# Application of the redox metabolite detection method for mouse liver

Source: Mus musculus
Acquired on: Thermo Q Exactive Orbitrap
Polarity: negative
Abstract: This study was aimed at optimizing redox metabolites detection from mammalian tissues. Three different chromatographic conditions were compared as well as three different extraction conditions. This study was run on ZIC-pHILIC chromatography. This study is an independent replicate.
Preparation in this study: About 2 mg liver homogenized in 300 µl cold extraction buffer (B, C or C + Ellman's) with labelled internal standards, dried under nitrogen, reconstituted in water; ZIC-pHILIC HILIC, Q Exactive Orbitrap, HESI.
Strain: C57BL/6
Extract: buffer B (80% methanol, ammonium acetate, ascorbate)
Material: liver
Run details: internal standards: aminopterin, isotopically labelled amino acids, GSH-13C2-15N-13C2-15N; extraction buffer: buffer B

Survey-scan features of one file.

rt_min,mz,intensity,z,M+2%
5.25,157.034,3.6e4,-,-
5.25,350.871,3.1e4,-,-
5.25,97.030,3.1e4,-,-
5.25,156.943,3.0e4,-,-
5.25,270.975,2.5e4,-,-
5.25,277.218,2.5e4,-,-
5.25,298.990,2.5e4,-,-
5.25,293.143,2.0e4,-,-
5.25,125.061,1.9e4,-,-
5.25,149.061,1.8e4,-,-
5.27,157.013,1.3e5,-,-
5.27,101.024,1.2e5,-,-
5.27,96.977,1.2e5,-,-
5.27,342.568,9.8e4,-,-
5.27,89.002,3.7e4,-,-
5.27,89.047,3.5e4,-,-
5.27,220.009,3.4e4,-,-
5.27,93.019,2.7e4,-,-
5.27,117.037,2.7e4,-,-
5.27,341.115,2.5e4,-,-
5.27,128.997,2.5e4,-,-
5.27,166.015,2.1e4,-,-
5.27,80.012,2.0e4,-,-
5.27,165.997,1.8e4,-,-
5.27,819.563,1.8e4,-,-
5.27,262.153,1.8e4,-,-
5.27,464.992,1.8e4,-,-
5.30,197.006,4.6e4,-,-
5.30,183.103,3.6e4,-,-
5.30,107.050,3.0e4,-,-
5.30,159.066,2.7e4,-,-
5.30,313.079,2.3e4,-,-
5.30,160.950,2.1e4,-,-
5.30,262.977,2.0e4,-,-
5.30,212.075,2.0e4,-,-
5.30,253.145,1.9e4,-,-
5.30,123.045,1.9e4,-,-
5.30,133.014,1.8e4,-,-
5.32,136.974,2.8e4,-,-
5.32,255.032,2.4e4,-,-
5.32,89.014,2.2e4,-,-
5.32,376.863,2.1e4,-,-
5.32,206.047,2.1e4,-,-
5.32,180.034,2.0e4,-,-
5.35,244.906,9.4e4,-,-
5.35,198.954,6.9e4,-,-
5.35,260.929,2.6e4,-,-
5.35,252.073,2.5e4,-,-
5.35,251.096,2.4e4,-,-
5.35,191.108,2.2e4,-,-
5.35,312.914,2.2e4,-,-
5.35,265.164,2.1e4,-,-
5.37,89.028,1.3e5,-,-
5.37,132.868,2.6e4,-,-
5.37,170.083,2.3e4,-,-
5.37,251.165,2.0e4,-,-
5.37,159.103,1.9e4,-,-
5.40,320.896,5.0e4,-,-
5.40,343.069,2.6e4,-,-
5.40,194.046,2.4e4,-,-
5.40,162.093,2.0e4,-,-
5.40,197.155,1.8e4,-,-
5.42,686.146,4.6e4,-,-
5.42,294.904,4.2e4,-,-
5.42,222.915,2.7e4,-,-
5.42,149.010,2.5e4,-,-
5.42,344.036,2.1e4,-,-
5.42,170.997,2.0e4,-,-
5.42,137.941,1.9e4,-,-
5.45,152.002,6.2e4,-,-
5.45,152.035,2.8e4,-,-
5.45,163.025,2.4e4,-,-
5.45,125.097,2.2e4,-,-
5.45,77.970,1.9e4,-,-
5.47,221.155,1.8e4,-,-
5.50,360.889,2.6e4,-,-
5.52,334.897,3.1e4,-,-
5.52,216.015,2.8e4,-,-
5.52,416.842,2.1e4,-,-
5.52,174.955,1.8e4,-,-
5.52,130.993,1.8e4,-,-
5.52,94.984,1.8e4,-,-
5.52,123.045,1.8e4,-,-
5.52,213.015,1.8e4,-,-
5.55,215.065,4.0e4,-,-
5.55,300.036,3.1e4,-,-
5.55,130.931,2.3e4,-,-
5.55,122.072,2.3e4,-,-
5.55,167.038,2.0e4,-,-
5.55,235.954,1.8e4,-,-
5.55,94.030,1.8e4,-,-
5.58,310.878,4.8e4,-,-
5.58,194.940,2.9e4,-,-
5.58,151.077,2.7e4,-,-
5.58,162.093,1.8e4,-,-
5.59,283.164,2.0e4,-,-
5.60,156.943,3.9e4,-,-
5.60,93.019,3.2e4,-,-
5.60,233.030,2.3e4,-,-
5.60,133.066,2.3e4,-,-
